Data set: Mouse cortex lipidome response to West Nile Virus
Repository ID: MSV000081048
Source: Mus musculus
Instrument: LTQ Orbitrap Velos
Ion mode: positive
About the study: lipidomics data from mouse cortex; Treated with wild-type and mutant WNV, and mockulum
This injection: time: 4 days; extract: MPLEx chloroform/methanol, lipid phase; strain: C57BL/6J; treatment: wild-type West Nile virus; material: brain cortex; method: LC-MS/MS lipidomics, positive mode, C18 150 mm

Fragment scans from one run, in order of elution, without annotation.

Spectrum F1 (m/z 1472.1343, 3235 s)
mz 98.9840 intens 1, mz 104.1068 intens 1, mz 124.9996 intens 4, mz 184.0730 intens 100, mz 185.0766 intens 22, mz 186.0773 intens 11, mz 187.0805 intens 1, mz 198.0885 intens 2, mz 735.5723 intens 2, mz 736.5744 intens 2,
mz 737.5771 intens 1

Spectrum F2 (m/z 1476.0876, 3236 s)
mz 734.6115 intens 100, mz 735.6364 intens 14, mz 736.6257 intens 20, mz 737.6329 intens 39, mz 738.5309 intens 8, mz 739.6718 intens 10, mz 740.8017 intens 12, mz 742.0918 intens 24, mz 742.7728 intens 48, mz 748.6993 intens 14,
mz 917.5663 intens 10, mz 925.7488 intens 8, mz 1415.1559 intens 6, mz 1434.1509 intens 6

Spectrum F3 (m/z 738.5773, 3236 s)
mz 104.1069 intens 1, mz 124.9996 intens 3, mz 127.0036 intens 1, mz 184.0730 intens 100, mz 185.0767 intens 41, mz 186.0774 intens 42, mz 187.0807 intens 9, mz 188.0817 intens 2

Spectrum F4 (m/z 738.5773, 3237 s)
mz 184.0769 intens 100, mz 185.0577 intens 58, mz 186.0807 intens 43, mz 187.1281 intens 20, mz 401.1686 intens 2, mz 428.3911 intens 4, mz 472.4853 intens 4, mz 497.9716 intens 3, mz 555.4441 intens 3

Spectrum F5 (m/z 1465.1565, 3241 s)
mz 713.7279 intens 23, mz 730.7878 intens 14, mz 731.6624 intens 65, mz 733.3428 intens 26, mz 734.6365 intens 97, mz 745.7915 intens 5, mz 748.8937 intens 13, mz 837.6187 intens 11, mz 917.5984 intens 100, mz 918.5323 intens 16,
mz 920.2184 intens 5, mz 1041.6709 intens 5

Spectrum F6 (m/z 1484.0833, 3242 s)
mz 734.6221 intens 75, mz 735.6815 intens 100, mz 736.6746 intens 49, mz 737.6306 intens 10, mz 748.3944 intens 17, mz 750.7975 intens 17, mz 752.8407 intens 4, mz 753.7751 intens 5, mz 917.6589 intens 5, mz 1115.9673 intens 5,
mz 1119.3937 intens 13, mz 1229.7361 intens 7, mz 1425.7941 intens 4, mz 1470.3282 intens 7

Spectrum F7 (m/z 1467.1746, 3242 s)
mz 478.2872 intens 6, mz 731.7178 intens 27, mz 732.7335 intens 53, mz 734.6127 intens 62, mz 735.6598 intens 79, mz 736.7439 intens 4, mz 748.8538 intens 9, mz 750.5659 intens 11, mz 806.8917 intens 6, mz 858.5707 intens 4,
mz 917.6516 intens 100, mz 918.7028 intens 90, mz 919.6040 intens 17, mz 920.4482 intens 11

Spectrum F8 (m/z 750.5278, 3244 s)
mz 171.1706 intens 14, mz 198.1642 intens 31, mz 199.1413 intens 15, mz 267.2311 intens 4, mz 364.2202 intens 50, mz 365.3644 intens 62, mz 366.3153 intens 62, mz 385.3289 intens 22, mz 386.3002 intens 100, mz 387.2288 intens 14,
mz 441.3372 intens 26, mz 732.7704 intens 79

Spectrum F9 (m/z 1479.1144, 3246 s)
mz 734.5983 intens 32, mz 735.6893 intens 10, mz 744.5788 intens 100, mz 745.6608 intens 29, mz 748.6042 intens 14, mz 758.7501 intens 6, mz 927.8257 intens 6, mz 929.1383 intens 4, mz 983.9781 intens 4, mz 984.7244 intens 6,
mz 1111.7629 intens 22, mz 1112.8438 intens 13, mz 1420.2325 intens 6, mz 1468.3491 intens 5

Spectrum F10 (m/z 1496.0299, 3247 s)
mz 364.2130 intens 16, mz 385.3187 intens 17, mz 734.5648 intens 33, mz 735.5375 intens 28, mz 736.5388 intens 5, mz 748.6237 intens 100, mz 749.6250 intens 7, mz 760.6035 intens 37, mz 761.6306 intens 43, mz 762.5806 intens 8,
mz 944.7671 intens 7, mz 970.7443 intens 8, mz 1000.3494 intens 4, mz 1128.5651 intens 8

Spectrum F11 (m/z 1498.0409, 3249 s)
mz 91.9301 intens 6, mz 92.9069 intens 6, mz 99.8998 intens 6, mz 108.9925 intens 6, mz 151.1674 intens 8, mz 184.0727 intens 100, mz 185.0764 intens 29, mz 237.9845 intens 6, mz 308.0210 intens 6, mz 373.7821 intens 6,
mz 719.7720 intens 7, mz 734.5532 intens 6, mz 824.3853 intens 7, mz 1298.3901 intens 20

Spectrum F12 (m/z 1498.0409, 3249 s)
mz 364.2183 intens 31, mz 734.6057 intens 23, mz 735.7004 intens 21, mz 736.6820 intens 50, mz 737.7218 intens 27, mz 748.6414 intens 38, mz 749.6643 intens 80, mz 750.6844 intens 61, mz 761.7180 intens 100, mz 762.7338 intens 69,
mz 763.6116 intens 42, mz 1130.0359 intens 23, mz 1132.0919 intens 20, mz 1223.8413 intens 20
